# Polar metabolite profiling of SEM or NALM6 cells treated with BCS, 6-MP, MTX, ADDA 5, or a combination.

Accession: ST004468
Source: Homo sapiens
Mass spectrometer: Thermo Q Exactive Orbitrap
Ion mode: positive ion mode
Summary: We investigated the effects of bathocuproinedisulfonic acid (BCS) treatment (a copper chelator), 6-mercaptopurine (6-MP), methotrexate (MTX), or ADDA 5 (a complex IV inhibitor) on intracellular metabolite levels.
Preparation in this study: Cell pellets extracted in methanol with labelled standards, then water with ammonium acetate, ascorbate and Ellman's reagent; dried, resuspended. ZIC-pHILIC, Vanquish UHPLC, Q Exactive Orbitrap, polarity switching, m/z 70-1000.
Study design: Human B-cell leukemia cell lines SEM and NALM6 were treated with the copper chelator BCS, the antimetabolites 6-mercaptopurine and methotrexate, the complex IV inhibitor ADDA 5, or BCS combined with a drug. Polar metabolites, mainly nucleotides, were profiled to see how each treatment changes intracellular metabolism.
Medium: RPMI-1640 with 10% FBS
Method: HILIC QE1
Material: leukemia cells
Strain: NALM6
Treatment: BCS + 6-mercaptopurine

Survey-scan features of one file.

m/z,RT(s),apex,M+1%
383.038,486,2.0e6,12
322.076,486,1.3e6,14
116.034,486,1.1e6,-
206.066,486,1.0e6,-
336.090,486,1.0e6,-
276.071,486,1.0e6,-
263.087,488,2.8e7,9
245.076,488,3.2e6,11
329.061,488,2.2e6,13
294.081,488,1.0e6,-
87.055,491,1.4e6,-
99.079,493,2.0e6,-
125.084,493,1.8e6,-
148.055,496,1.9e6,-
148.053,496,1.8e6,-
290.098,496,1.0e6,12
148.060,501,3.5e8,0
184.073,501,4.1e7,5
104.107,501,2.2e7,7
149.063,501,1.9e7,1
84.044,501,1.7e7,4
102.055,501,1.3e7,5
154.074,501,4.1e6,-
136.064,501,1.2e6,-
274.103,501,1.2e6,17
216.063,503,3.2e6,-
257.076,503,1.7e6,12
241.081,503,1.6e6,-
106.050,504,2.4e6,-
102.055,506,6.7e6,-
118.061,506,2.2e6,-
76.039,507,1.7e6,-
220.081,507,1.1e6,11
118.061,509,2.4e6,-
399.144,509,1.5e6,14
350.071,509,1.0e6,10
99.079,512,2.5e6,-
100.063,512,1.8e6,-
125.084,512,1.5e6,-
162.076,514,1.3e7,6
180.086,514,3.9e6,-
144.065,514,2.3e6,-
192.050,514,1.8e6,9
308.090,514,1.2e6,16
527.051,515,1.8e6,19
505.068,519,5.0e7,19
173.021,519,1.1e7,3
508.072,519,8.3e6,19
98.984,519,4.0e6,-
196.060,519,3.6e6,-
306.075,519,1.4e6,-
140.010,520,2.3e6,-
120.065,520,1.8e6,-
649.094,520,1.6e6,29
345.034,520,1.1e6,-
124.087,523,1.9e8,0
125.090,523,1.2e7,3
125.084,523,2.1e6,-
166.071,525,9.6e7,-
477.080,525,3.2e7,19
459.070,525,7.4e6,20
321.092,525,6.1e6,14
275.087,525,4.9e6,11
293.097,525,4.7e6,13
120.065,525,3.7e6,-
118.086,525,3.7e6,-
216.086,525,3.1e6,11
329.061,525,2.8e6,15
162.055,525,2.6e6,10
195.003,525,2.0e6,9
180.065,525,1.8e6,9
419.081,525,1.5e6,21
415.080,525,1.4e6,19
214.071,525,1.3e6,12
124.091,525,1.3e6,13
144.065,525,1.3e6,-
338.119,525,1.1e6,13
499.062,525,1.0e6,18
125.090,527,6.6e6,5
250.092,527,5.4e6,12
489.114,527,1.6e6,14
104.107,533,3.2e6,-
104.107,535,9.9e6,-
120.065,535,2.9e6,-
166.071,536,1.2e8,8
124.082,536,1.0e6,-
120.065,539,4.9e6,4
320.108,539,3.6e6,11
428.036,539,1.5e6,11
608.088,539,1.2e6,-
166.065,539,1.1e6,-
166.063,541,1.3e6,-
293.097,546,3.8e6,10
104.107,547,5.6e6,-
165.087,551,3.1e6,-
296.097,551,2.4e6,13
402.087,551,2.1e6,-
231.097,551,1.6e6,9
322.076,551,9.8e5,-
120.065,552,3.6e6,-
210.060,552,2.4e6,6
258.060,552,2.2e6,13
131.034,552,1.2e6,-
350.071,554,2.2e6,13
112.039,554,2.0e6,8
192.050,554,2.0e6,10
329.061,554,1.6e6,14
177.087,554,1.3e6,-
386.119,554,1.0e6,17
291.082,555,1.5e6,12
204.050,560,1.9e6,7
191.066,562,1.5e6,6
263.123,563,2.4e6,11
166.071,568,1.1e7,-
314.108,568,1.3e6,-
118.086,576,3.8e6,-
158.154,576,1.7e6,11
339.103,576,1.3e6,9
364.098,576,1.1e6,13
347.072,584,5.7e6,13
369.054,584,2.4e6,14
340.087,597,4.4e6,12
210.060,599,5.8e6,6
166.071,599,5.5e6,-
313.066,599,1.8e6,13
344.108,607,1.0e6,14
508.002,609,2.1e6,11
177.050,617,4.5e6,4
134.044,617,2.7e6,5
199.032,619,1.9e6,4
104.107,630,3.0e6,5
364.098,646,5.0e6,13
236.124,646,1.3e6,8
156.076,648,1.0e6,-
180.086,661,1.9e6,-
162.076,661,1.8e6,-
125.090,667,1.7e6,-
125.090,676,3.7e6,-
364.098,677,3.0e6,12
180.086,679,3.1e6,6
162.076,679,2.6e6,7
124.087,680,7.0e7,-
484.975,684,1.4e6,11
74.096,685,1.2e6,7
310.008,685,1.1e6,-
125.090,693,4.0e6,-
306.093,711,2.6e6,11
328.074,711,1.8e6,11
184.108,739,2.0e6,9
124.087,749,5.7e7,-
125.090,762,2.2e6,-
125.090,782,2.1e6,2
322.076,794,1.6e6,12
344.058,794,1.1e6,11
155.127,805,9.8e5,-
125.090,810,1.6e6,-
125.090,820,1.6e6,2
125.090,827,1.1e6,-
175.119,831,3.0e7,-
125.090,838,2.9e6,-
185.127,840,6.3e6,-
176.122,840,1.9e6,5
74.096,845,1.4e6,-
98.071,850,1.4e6,5
146.165,851,1.1e6,-
124.087,861,4.1e7,6
124.087,887,2.5e7,-
101.071,891,6.2e6,-
101.071,897,7.0e6,-
101.071,925,1.4e7,5
101.071,935,1.3e7,-
124.087,938,5.5e6,6
124.087,956,5.1e6,6
163.071,999,1.4e6,-
163.071,1012,1.8e6,5
146.165,1013,5.0e6,-
165.087,1022,3.2e6,-
165.087,1031,1.1e7,-
165.087,1043,2.0e7,-
